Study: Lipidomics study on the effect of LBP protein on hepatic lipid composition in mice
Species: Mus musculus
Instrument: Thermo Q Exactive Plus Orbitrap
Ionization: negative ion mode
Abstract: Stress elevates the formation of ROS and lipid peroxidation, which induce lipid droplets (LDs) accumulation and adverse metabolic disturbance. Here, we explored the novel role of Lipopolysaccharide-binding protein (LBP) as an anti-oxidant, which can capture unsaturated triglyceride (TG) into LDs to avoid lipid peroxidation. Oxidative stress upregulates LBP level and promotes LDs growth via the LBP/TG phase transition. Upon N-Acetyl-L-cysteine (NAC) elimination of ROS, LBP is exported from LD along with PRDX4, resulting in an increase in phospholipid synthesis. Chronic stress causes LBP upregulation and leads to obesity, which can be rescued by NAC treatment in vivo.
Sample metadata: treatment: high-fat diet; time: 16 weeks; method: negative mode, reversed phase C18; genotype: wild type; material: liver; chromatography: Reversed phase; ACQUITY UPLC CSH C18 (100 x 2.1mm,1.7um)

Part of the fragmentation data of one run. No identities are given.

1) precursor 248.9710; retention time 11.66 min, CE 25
above 30% of base peak: 112.9838 248.9713
5-30%: 180.9107
below 5%: 126.9027 136.9080 180.9709

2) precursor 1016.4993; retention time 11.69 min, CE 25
above 30% of base peak: 112.9837 281.2456 744.5464 812.5339
5-30%: 85.9276 126.9022 144.8921 230.2332 283.2618 507.9593 585.4689 1009.3411

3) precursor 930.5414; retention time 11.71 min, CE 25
above 30% of base peak: 303.2307 794.5656
5-30%: 112.9837 226.7671 259.2415 311.2925 508.3365 511.3136 862.5590
below 5%: 103.1088 257.2660 303.9074 330.8844 555.3011

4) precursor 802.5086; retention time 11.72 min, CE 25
above 30% of base peak: 279.2307 281.2469 283.2625 802.5044
5-30%: 227.0667 227.0909 255.2294 284.8956 383.4488 593.5639 594.5756 742.5388 744.5511 756.6276

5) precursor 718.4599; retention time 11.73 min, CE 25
above 30% of base peak: 126.9031
below 5%: 303.3048 305.0370 340.4077

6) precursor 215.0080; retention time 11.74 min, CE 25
above 30% of base peak: 215.0078
below 5%: 214.9596 214.9689 215.0466 215.0571

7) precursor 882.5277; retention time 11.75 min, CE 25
above 30% of base peak: 126.9031
below 5%: 138.1367 197.2215 275.8679 281.2461 282.2492 388.3451 746.5618

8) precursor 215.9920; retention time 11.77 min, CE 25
above 30% of base peak: 215.9915
below 5%: 144.0072

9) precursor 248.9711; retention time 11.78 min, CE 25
above 30% of base peak: 112.9838 248.9713
5-30%: 180.9104
below 5%: 136.9079 180.9708

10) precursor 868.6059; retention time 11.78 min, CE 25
above 30% of base peak: 112.9838
5-30%: 84.0127 227.2842 331.2618 391.0683 494.3554 540.3863

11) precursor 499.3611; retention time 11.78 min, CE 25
above 30% of base peak: 125.0952 187.0956 243.1220 255.2303 261.1320 499.3632
5-30%: 144.8862 158.9763 207.1532 226.9640 250.8925 283.7432 294.8846 417.2794

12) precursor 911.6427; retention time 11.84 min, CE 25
above 30% of base peak: 112.9837
5-30%: 783.6343
below 5%: 89.0850 163.1461

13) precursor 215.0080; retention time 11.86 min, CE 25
above 30% of base peak: 215.0078
below 5%: 215.0468 215.0568 215.1271

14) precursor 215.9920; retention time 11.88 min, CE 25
above 30% of base peak: 215.9917
below 5%: 144.0072

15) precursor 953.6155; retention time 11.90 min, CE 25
above 30% of base peak: 112.9838
5-30%: 180.9713 757.6149
below 5%: 107.0679 186.9209 229.0595 288.7041 364.9075 376.3188 600.8304 814.7173 863.1329 885.5443

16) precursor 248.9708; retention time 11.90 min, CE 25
above 30% of base peak: 112.9838 248.9713
5-30%: 180.9108
below 5%: 136.9079 180.9707

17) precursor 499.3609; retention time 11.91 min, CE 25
above 30% of base peak: 125.0952 187.0958 243.1220 255.2307 261.1321 499.3613
5-30%: 97.0634 158.9765 174.9549 190.2047 226.9642 239.8258 241.2690 294.8842

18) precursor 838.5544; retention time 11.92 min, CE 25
above 30% of base peak: 279.2309 311.2930 770.5662
5-30%: 141.8927 222.1042 283.2601 295.7749 307.2612 331.2594 598.5173
below 5%: 95.8951 137.8283 240.9774 312.7388

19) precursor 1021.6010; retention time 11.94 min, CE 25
above 30% of base peak: 112.9838
5-30%: 180.9714 238.7875 248.9604 465.9890 640.6807
below 5%: 103.9851 172.8685 187.0222 192.0002 317.3116 404.2455

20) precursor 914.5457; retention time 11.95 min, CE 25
above 30% of base peak: 331.2621 778.5710
5-30%: 112.9842 464.3107
below 5%: 171.0651 269.9186 331.2294 792.8422

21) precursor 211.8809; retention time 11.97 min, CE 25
above 30% of base peak: 126.9031
5-30%: 211.8808
below 5%: 110.9303 132.0148 168.0317

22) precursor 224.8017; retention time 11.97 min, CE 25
above 30% of base peak: 224.8015
5-30%: 126.9031
below 5%: 89.0228 181.0868 181.1204 181.1586 216.9688

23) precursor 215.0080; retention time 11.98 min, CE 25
above 30% of base peak: 215.0078
below 5%: 214.9587 215.0562

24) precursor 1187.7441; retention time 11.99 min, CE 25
above 30% of base peak: 152.9937 279.2308 433.2337
5-30%: 78.9571 101.9169 112.9837 281.2472 415.2234 521.8261 697.4784 1187.7316

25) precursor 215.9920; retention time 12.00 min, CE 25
above 30% of base peak: 215.9916
below 5%: 144.0072

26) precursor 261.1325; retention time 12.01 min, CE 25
above 30% of base peak: 125.0952 187.0957 261.1328
5-30%: 126.9029 214.9252 227.0641 227.0894
below 5%: 90.9321 110.0523 138.8786 169.0843 215.0105

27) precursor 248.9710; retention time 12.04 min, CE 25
above 30% of base peak: 112.9838 248.9712
5-30%: 180.9106
below 5%: 136.9078 180.9712

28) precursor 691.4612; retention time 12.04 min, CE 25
above 30% of base peak: 126.9031
5-30%: 645.5278
below 5%: 85.0858 98.0350 131.1307 227.7472 242.0572 356.0597

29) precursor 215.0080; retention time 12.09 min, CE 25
above 30% of base peak: 215.0078
below 5%: 214.9594 214.9689 215.0467 215.0575

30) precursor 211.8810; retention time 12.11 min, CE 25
above 30% of base peak: 126.9031
5-30%: 211.8807

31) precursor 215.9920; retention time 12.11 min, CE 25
above 30% of base peak: 215.9918
below 5%: 144.0070

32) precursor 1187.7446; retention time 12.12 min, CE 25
above 30% of base peak: 152.9939 279.2304 281.2469 433.2332 1187.7523
5-30%: 78.9572 113.8726 171.0046 351.7618 415.2249 697.4778
below 5%: 75.9859 100.1372 281.9548

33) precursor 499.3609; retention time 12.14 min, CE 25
above 30% of base peak: 125.0953 187.0956 243.1212 255.2307 261.1329 499.3629
5-30%: 110.9260 158.9769 174.9545 226.9647 294.8853 362.8774 475.9509 481.3037

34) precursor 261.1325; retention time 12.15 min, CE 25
above 30% of base peak: 125.0954 187.0956 261.1325
5-30%: 126.9030 214.9246
below 5%: 146.9218 169.0847 184.8746

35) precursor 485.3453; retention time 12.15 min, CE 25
above 30% of base peak: 111.0797 173.0804 229.1058 247.1182 255.2309 485.3445
5-30%: 83.0482 146.9363 284.7087

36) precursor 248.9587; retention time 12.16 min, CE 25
above 30% of base peak: 112.9838
5-30%: 180.9108
below 5%: 126.9031 136.9079 180.9703 198.9213 228.2384

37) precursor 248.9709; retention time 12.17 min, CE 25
above 30% of base peak: 112.9838 248.9712
5-30%: 180.9107
below 5%: 136.9082 180.9713 227.7500

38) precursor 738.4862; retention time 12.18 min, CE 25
above 30% of base peak: 126.9032
5-30%: 226.8195 303.2308
below 5%: 112.9843 199.2317 255.2318 298.9320

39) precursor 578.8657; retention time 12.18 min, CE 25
above 30% of base peak: 102.9550 112.9836 124.9826 238.9299 249.2212 322.3103 336.3237 449.3481

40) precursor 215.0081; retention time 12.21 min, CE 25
above 30% of base peak: 215.0078
below 5%: 215.0572

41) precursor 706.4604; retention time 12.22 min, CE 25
above 30% of base peak: 126.9031
below 5%: 147.1877 245.2124 475.9042 536.4959 602.1185 621.2230

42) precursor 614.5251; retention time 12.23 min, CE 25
above 30% of base peak: 88.2819 89.2624 169.8933 222.1464 231.5269

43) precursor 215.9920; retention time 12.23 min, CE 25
above 30% of base peak: 215.9917
below 5%: 144.0070

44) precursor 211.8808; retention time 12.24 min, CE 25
above 30% of base peak: 126.9031
5-30%: 211.8806
below 5%: 159.1022

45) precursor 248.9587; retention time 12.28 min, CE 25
above 30% of base peak: 112.9838
5-30%: 180.9108
below 5%: 136.9082 180.9707 228.2334

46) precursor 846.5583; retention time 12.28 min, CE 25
above 30% of base peak: 303.2306 778.5724
5-30%: 259.2414 492.3416 800.6617
below 5%: 89.0224 119.0330 131.0706 233.0208 257.1353 306.0337 474.3332 530.1816 618.4401

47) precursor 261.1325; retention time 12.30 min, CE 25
above 30% of base peak: 125.0950 187.0955 261.1329
5-30%: 110.9322 126.9029 214.9244
below 5%: 90.9315 116.9517 185.8638 216.8198

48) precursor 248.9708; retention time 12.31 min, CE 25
above 30% of base peak: 112.9837 248.9713
5-30%: 180.9112
below 5%: 136.9079 180.9711

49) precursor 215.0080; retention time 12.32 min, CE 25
above 30% of base peak: 215.0078
below 5%: 214.9582 215.0468 215.0562 215.1267

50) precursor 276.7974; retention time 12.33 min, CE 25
above 30% of base peak: 126.9031 276.7970
below 5%: 204.9397 271.2278

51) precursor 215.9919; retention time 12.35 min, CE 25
above 30% of base peak: 215.9916
below 5%: 144.0071

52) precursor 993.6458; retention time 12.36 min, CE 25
above 30% of base peak: 112.9838
5-30%: 180.9713 797.6520
below 5%: 168.0407 191.0641 197.2216 433.9560 716.4684

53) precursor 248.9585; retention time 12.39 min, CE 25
above 30% of base peak: 112.9838
5-30%: 180.9106
below 5%: 136.9081 163.9821 180.9715 228.2255

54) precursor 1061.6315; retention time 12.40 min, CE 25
above 30% of base peak: 112.9838
5-30%: 180.9713 248.9591
below 5%: 80.9663 180.8966 248.8996 797.6479

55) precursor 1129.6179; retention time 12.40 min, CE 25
above 30% of base peak: 112.9838 248.9586
5-30%: 180.9706
below 5%: 206.0824 316.9445 408.2725 797.8026

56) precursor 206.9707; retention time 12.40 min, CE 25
above 30% of base peak: 162.9809 206.9707
5-30%: 118.9912 164.8938
below 5%: 121.0276 135.0796 139.0060 159.1234 161.0446 163.0741 163.1104

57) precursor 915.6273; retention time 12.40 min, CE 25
above 30% of base peak: 102.9550
5-30%: 797.6503
below 5%: 144.8813 168.0409 189.8933 267.7391 373.9900

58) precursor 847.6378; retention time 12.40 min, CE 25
above 30% of base peak: 797.6497
5-30%: 168.0410
below 5%: 92.0447 639.6048 797.7884

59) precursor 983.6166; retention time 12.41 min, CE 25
above 30% of base peak: 102.9550 797.6484
5-30%: 98.9541 112.9843 168.0181 170.9424 210.8557 263.3219 481.2420 602.1957 880.0376

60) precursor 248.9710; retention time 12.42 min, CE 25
above 30% of base peak: 112.9838 248.9713
5-30%: 180.9114
below 5%: 136.9077 144.8869 213.1606 242.8061

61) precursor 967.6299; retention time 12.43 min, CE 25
above 30% of base peak: 112.9838
5-30%: 180.9716 771.6346
below 5%: 87.0371 92.9729 141.8546 154.9162 180.8978 199.9634 203.9337 950.0545

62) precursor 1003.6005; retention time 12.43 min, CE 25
above 30% of base peak: 102.9471 146.9369 190.9265 267.9650 897.5828
5-30%: 99.9392 613.3391

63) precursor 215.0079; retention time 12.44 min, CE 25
above 30% of base peak: 215.0078
below 5%: 214.9589 215.0557

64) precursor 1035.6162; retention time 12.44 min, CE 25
above 30% of base peak: 112.9838
5-30%: 180.9711 248.9583
below 5%: 136.9081 144.8876 612.6889 613.1042 771.6359

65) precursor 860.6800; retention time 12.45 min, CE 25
above 30% of base peak: 281.2465 799.6567 800.6459
5-30%: 78.9572 168.0414 283.2618 309.2779 311.2932 798.6516
below 5%: 88.9620 120.9254 169.0446 367.3867

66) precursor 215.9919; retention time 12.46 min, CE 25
above 30% of base peak: 215.9913
below 5%: 144.0073 172.0018

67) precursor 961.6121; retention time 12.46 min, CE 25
above 30% of base peak: 174.9542
5-30%: 146.9593
below 5%: 104.9523 118.9648 168.0413 319.6672 326.9669 359.3218 362.2326 382.0267 429.4437 450.9976 943.0865

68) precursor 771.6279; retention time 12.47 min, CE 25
above 30% of base peak: 771.6334
5-30%: 78.9573 168.0411
below 5%: 192.9017

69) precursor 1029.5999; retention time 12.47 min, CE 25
above 30% of base peak: 174.9542
5-30%: 146.9592 242.9415
below 5%: 83.8770 104.9518 144.8899 218.7533 411.0468 488.5120 892.2420 934.6000

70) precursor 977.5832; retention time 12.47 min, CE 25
above 30% of base peak: 102.9470 146.9365 190.9266 267.9656 871.5561
5-30%: 78.9574 96.9585 587.3200 632.3179 917.5659
below 5%: 106.9446 323.8048 380.7475 544.9506

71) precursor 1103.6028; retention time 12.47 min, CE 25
above 30% of base peak: 112.9837
5-30%: 180.9708 248.9583
below 5%: 180.8977 316.9456 771.6458 836.9835

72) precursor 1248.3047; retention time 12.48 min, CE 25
above 30% of base peak: 91.0202 165.0391 223.0266
5-30%: 104.9516 111.0048 149.0078 170.2149 239.0582 621.0807 913.2322

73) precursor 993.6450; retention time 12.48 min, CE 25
above 30% of base peak: 112.9837
5-30%: 114.9098 144.0996 358.3470 365.4354 766.3025 797.6461

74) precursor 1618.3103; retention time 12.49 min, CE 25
above 30% of base peak: 771.6336
5-30%: 168.0413 772.6378
below 5%: 78.9573 85.7362 192.9030 831.6575

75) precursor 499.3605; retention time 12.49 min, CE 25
above 30% of base peak: 125.0952 187.0961 243.1224 255.2310 261.1325 499.3636
5-30%: 97.0637 121.1545 168.0211 413.3521

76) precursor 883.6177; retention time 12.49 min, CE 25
above 30% of base peak: 96.9583
below 5%: 79.9554 469.2968 749.8361

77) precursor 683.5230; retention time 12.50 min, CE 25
above 30% of base peak: 190.9929 281.2466 325.0970 504.1875 505.3173 637.4081
5-30%: 96.0980 218.0597 296.8073 481.0380

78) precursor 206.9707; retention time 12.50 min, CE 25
above 30% of base peak: 162.9809 206.9707
5-30%: 118.9912 164.8935
below 5%: 121.0280 161.0435 163.0744 163.1106

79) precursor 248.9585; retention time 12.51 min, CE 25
above 30% of base peak: 112.9837
5-30%: 180.9105
below 5%: 136.9081 144.8861 180.9712

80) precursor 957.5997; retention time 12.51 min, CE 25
above 30% of base peak: 102.9550 771.6345
5-30%: 112.9836 170.9427

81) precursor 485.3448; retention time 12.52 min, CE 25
above 30% of base peak: 111.0798 173.0797 229.1063 247.1169 255.2311 485.3444
5-30%: 83.0482 90.8647 110.9312 187.1535 191.1228 284.1320 391.3150 412.0796

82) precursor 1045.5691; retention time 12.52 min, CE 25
above 30% of base peak: 112.9839 146.9368 190.9264
5-30%: 102.9469 189.9277 216.9897 229.1393 267.9640 871.5538

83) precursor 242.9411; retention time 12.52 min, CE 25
above 30% of base peak: 174.9542
5-30%: 146.9593
below 5%: 125.0954 189.0056 225.1465

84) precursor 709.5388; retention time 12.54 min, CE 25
above 30% of base peak: 116.8495 168.0472 281.2466 574.7887 602.8786

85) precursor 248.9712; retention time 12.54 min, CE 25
above 30% of base peak: 112.9838 248.9712
5-30%: 180.9109
below 5%: 136.9081 180.9711

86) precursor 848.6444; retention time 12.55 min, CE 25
above 30% of base peak: 75.0522 102.1051 104.8521 167.8737 168.0406 354.8528 516.8955 771.6303 798.6520

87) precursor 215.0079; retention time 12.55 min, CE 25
above 30% of base peak: 215.0078
below 5%: 215.0466 215.0568

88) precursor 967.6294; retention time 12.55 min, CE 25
above 30% of base peak: 112.9838
5-30%: 180.9713 771.6339

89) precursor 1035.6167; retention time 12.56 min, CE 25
above 30% of base peak: 112.9838
5-30%: 180.9704 248.9583
below 5%: 175.9874 180.9555 375.8363 453.7742 683.8018 771.6426

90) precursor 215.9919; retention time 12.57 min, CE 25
above 30% of base peak: 215.9918
below 5%: 144.0071

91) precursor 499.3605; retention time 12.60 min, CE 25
above 30% of base peak: 125.0953 187.0955 243.1216 255.2314 261.1321 499.3636
5-30%: 97.0638 158.9763 174.9538 226.9635 294.8852 398.3846
below 5%: 85.0306
